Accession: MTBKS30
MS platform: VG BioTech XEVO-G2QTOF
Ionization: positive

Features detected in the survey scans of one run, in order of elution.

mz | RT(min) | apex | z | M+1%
132.531 | 10.03 | 1.3e2 | - | -
171.148 | 10.03 | 1.3e2 | - | -
283.263 | 10.04 | 4.5e2 | - | -
140.996 | 10.04 | 3.1e2 | - | -
130.053 | 10.04 | 1.7e2 | - | -
176.089 | 10.05 | 2.5e2 | - | -
139.993 | 10.05 | 2.1e2 | - | -
128.108 | 10.05 | 1.6e2 | - | -
284.911 | 10.05 | 1.8e2 | - | -
317.112 | 10.05 | 1.5e2 | - | -
156.986 | 10.05 | 1.2e2 | - | -
90.509 | 10.05 | 3.9e2 | - | -
675.215 | 10.06 | 1.5e2 | - | -
112.519 | 10.06 | 3.3e2 | - | -
251.141 | 10.06 | 1.4e2 | - | -
186.982 | 10.07 | 4.0e2 | - | -
176.095 | 10.07 | 1.7e2 | - | -
255.227 | 10.07 | 1.3e2 | - | -
188.956 | 10.07 | 1.2e2 | - | -
279.233 | 10.07 | 1.2e2 | - | -
140.991 | 10.07 | 2.1e2 | - | -
281.249 | 10.07 | 1.9e2 | - | -
279.158 | 10.08 | 3.6e2 | - | -
130.048 | 10.08 | 2.3e2 | - | -
169.086 | 10.08 | 2.0e2 | - | -
128.106 | 10.08 | 1.9e2 | - | -
112.515 | 10.08 | 1.9e2 | - | -
158.962 | 10.08 | 1.3e2 | - | -
128.112 | 10.09 | 1.2e2 | - | -
147.931 | 10.09 | 2.0e2 | - | -
449.108 | 10.09 | 1.4e2 | - | -
141.982 | 10.10 | 2.5e2 | - | -
255.236 | 10.10 | 1.6e2 | - | -
113.021 | 10.10 | 2.4e2 | - | -
225.194 | 10.11 | 2.0e2 | - | -
141.985 | 10.11 | 1.6e2 | - | -
153.130 | 10.12 | 2.5e2 | - | -
142.122 | 10.12 | 4.0e2 | - | -
110.019 | 10.12 | 1.7e2 | - | -
121.062 | 10.12 | 1.5e2 | - | -
225.171 | 10.13 | 2.5e2 | - | -
140.999 | 10.13 | 1.4e2 | - | -
101.070 | 10.13 | 1.3e2 | - | -
91.507 | 10.13 | 1.4e2 | - | -
178.995 | 10.13 | 1.2e2 | - | -
160.098 | 10.13 | 2.3e2 | - | -
284.268 | 10.14 | 1.3e2 | - | -
131.533 | 10.14 | 2.8e2 | - | -
283.263 | 10.15 | 4.0e2 | - | -
225.197 | 10.15 | 1.9e2 | - | -
611.158 | 10.15 | 1.4e2 | - | -
153.126 | 10.15 | 1.6e2 | - | -
151.037 | 10.15 | 1.5e2 | - | -
91.501 | 10.15 | 1.8e2 | - | -
240.159 | 10.15 | 1.4e2 | - | -
355.103 | 10.16 | 1.5e2 | - | -
297.237 | 10.16 | 1.2e2 | - | -
90.507 | 10.17 | 4.4e2 | - | -
109.520 | 10.17 | 1.3e2 | - | -
186.987 | 10.19 | 1.5e2 | - | -
112.092 | 10.19 | 1.4e2 | - | -
94.044 | 10.20 | 2.6e2 | - | -
112.516 | 10.20 | 2.2e2 | - | -
283.271 | 10.20 | 2.2e2 | - | -
113.018 | 10.21 | 2.6e2 | - | -
279.232 | 10.21 | 1.7e2 | - | -
130.050 | 10.21 | 2.5e2 | - | -
182.963 | 10.21 | 1.2e2 | - | -
121.061 | 10.21 | 1.2e2 | - | -
91.503 | 10.21 | 2.7e2 | - | -
169.090 | 10.21 | 1.4e2 | - | -
153.128 | 10.21 | 1.3e2 | - | -
297.249 | 10.21 | 1.3e2 | - | -
381.081 | 10.22 | 2.3e2 | - | -
279.228 | 10.22 | 1.4e2 | - | -
176.092 | 10.22 | 3.2e2 | - | -
223.991 | 10.22 | 2.9e2 | - | -
355.102 | 10.22 | 2.0e2 | - | -
178.990 | 10.22 | 1.5e2 | - | -
94.044 | 10.23 | 2.2e2 | - | -
240.156 | 10.23 | 1.8e2 | - | -
465.174 | 10.23 | 1.4e2 | - | -
195.991 | 10.23 | 1.2e2 | - | -
225.167 | 10.24 | 2.3e2 | - | -
141.984 | 10.24 | 3.4e2 | - | -
140.997 | 10.24 | 1.7e2 | - | -
171.146 | 10.24 | 1.6e2 | - | -
121.063 | 10.24 | 1.3e2 | - | -
182.965 | 10.25 | 1.9e2 | - | -
112.518 | 10.25 | 2.7e2 | - | -
128.106 | 10.25 | 2.3e2 | - | -
113.017 | 10.26 | 2.6e2 | - | -
190.957 | 10.26 | 2.1e2 | - | -
169.085 | 10.26 | 1.3e2 | - | -
279.234 | 10.26 | 1.2e2 | - | -
225.192 | 10.27 | 1.8e2 | - | -
465.167 | 10.27 | 1.3e2 | - | -
160.098 | 10.27 | 1.4e2 | - | -
186.982 | 10.28 | 3.7e2 | - | -
140.994 | 10.28 | 1.8e2 | - | -
163.042 | 10.29 | 3.1e2 | - | -
226.176 | 10.29 | 1.5e2 | - | -
121.064 | 10.29 | 2.1e2 | - | -
303.052 | 10.29 | 1.3e2 | - | -
281.247 | 10.30 | 2.0e2 | - | -
149.927 | 10.30 | 1.6e2 | - | -
130.049 | 10.30 | 2.7e2 | - | -
160.094 | 10.30 | 2.0e2 | - | -
240.159 | 10.30 | 1.3e2 | - | -
449.109 | 10.30 | 1.2e2 | - | -
90.505 | 10.31 | 5.1e2 | - | -
195.994 | 10.31 | 1.7e2 | - | -
90.499 | 10.31 | 1.4e2 | - | -
171.149 | 10.31 | 1.4e2 | - | -
169.087 | 10.31 | 2.5e2 | - | -
156.988 | 10.31 | 1.9e2 | - | -
176.087 | 10.32 | 1.7e2 | - | -
110.018 | 10.32 | 1.5e2 | - | -
267.264 | 10.32 | 2.0e2 | - | -
111.517 | 10.32 | 1.9e2 | - | -
142.122 | 10.33 | 3.8e2 | - | -
313.265 | 10.33 | 1.4e2 | - | -
113.101 | 10.33 | 2.1e2 | - | -
151.036 | 10.33 | 1.6e2 | - | -
225.170 | 10.33 | 1.4e2 | - | -
279.239 | 10.34 | 1.3e2 | - | -
143.958 | 10.36 | 1.7e2 | - | -
188.954 | 10.36 | 1.7e2 | - | -
226.182 | 10.36 | 1.6e2 | - | -
140.994 | 10.37 | 3.1e2 | - | -
355.097 | 10.37 | 1.3e2 | - | -
225.198 | 10.37 | 1.4e2 | - | -
182.963 | 10.38 | 1.8e2 | - | -
624.281 | 10.38 | 1.2e2 | - | -
102.127 | 10.38 | 1.2e2 | - | -
113.016 | 10.38 | 3.3e2 | - | -
128.108 | 10.38 | 2.4e2 | - | -
110.021 | 10.39 | 2.4e2 | - | -
160.098 | 10.39 | 2.3e2 | - | -
223.987 | 10.40 | 3.0e2 | - | -
223.990 | 10.40 | 3.5e2 | - | -
225.195 | 10.40 | 2.1e2 | - | -
151.034 | 10.40 | 1.4e2 | - | -
139.987 | 10.40 | 5.3e2 | - | -
163.040 | 10.40 | 4.2e2 | - | -
147.932 | 10.40 | 1.8e2 | - | -
91.508 | 10.40 | 1.5e2 | - | -
158.119 | 10.41 | 2.3e2 | - | -
132.529 | 10.41 | 2.0e2 | - | -
121.065 | 10.41 | 1.4e2 | - | -
149.930 | 10.41 | 1.4e2 | - | -
381.087 | 10.41 | 1.2e2 | - | -
240.160 | 10.41 | 1.2e2 | - | -
313.273 | 10.41 | 2.2e2 | - | -
182.958 | 10.41 | 1.6e2 | - | -
465.176 | 10.42 | 2.0e2 | - | -
149.023 | 10.42 | 1.3e2 | - | -
156.990 | 10.43 | 1.7e2 | - | -
130.047 | 10.43 | 2.6e2 | - | -
279.232 | 10.43 | 1.6e2 | - | -
85.075 | 10.44 | 1.6e2 | - | -
171.144 | 10.44 | 1.3e2 | - | -
113.101 | 10.44 | 1.5e2 | - | -
110.021 | 10.44 | 1.4e2 | - | -
267.270 | 10.44 | 2.2e2 | - | -
148.058 | 10.44 | 2.1e2 | - | -
173.132 | 10.45 | 4.9e2 | - | -
156.993 | 10.45 | 2.1e2 | - | -
255.232 | 10.45 | 2.1e2 | - | -
313.272 | 10.45 | 1.8e2 | - | -
112.522 | 10.45 | 1.7e2 | - | -
182.962 | 10.45 | 2.5e2 | - | -
169.087 | 10.46 | 1.7e2 | - | -
190.959 | 10.46 | 1.4e2 | - | -
90.504 | 10.46 | 5.9e2 | - | -
301.216 | 10.46 | 2.7e2 | - | -
284.268 | 10.46 | 1.7e2 | - | -
148.062 | 10.46 | 2.4e2 | - | -
101.070 | 10.46 | 2.0e2 | - | -
182.967 | 10.46 | 1.3e2 | - | -
163.038 | 10.47 | 3.2e2 | - | -
131.533 | 10.47 | 2.7e2 | - | -
188.951 | 10.48 | 1.2e2 | - | -
255.211 | 10.48 | 2.8e2 | - | -
153.132 | 10.48 | 1.4e2 | - | -
132.532 | 10.48 | 2.1e2 | - | -
178.987 | 10.48 | 1.5e2 | - | -
439.188 | 10.48 | 1.3e2 | - | -
279.228 | 10.48 | 1.3e2 | - | -
223.989 | 10.49 | 3.9e2 | - | -
130.050 | 10.49 | 3.3e2 | - | -
297.246 | 10.50 | 1.2e2 | - | -
110.019 | 10.50 | 2.3e2 | - | -
99.513 | 10.50 | 1.4e2 | - | -
158.962 | 10.50 | 1.8e2 | - | -
148.058 | 10.50 | 1.6e2 | - | -
85.075 | 10.51 | 2.0e2 | - | -
171.150 | 10.51 | 2.0e2 | - | -
297.239 | 10.51 | 1.3e2 | - | -
255.232 | 10.52 | 2.0e2 | - | -
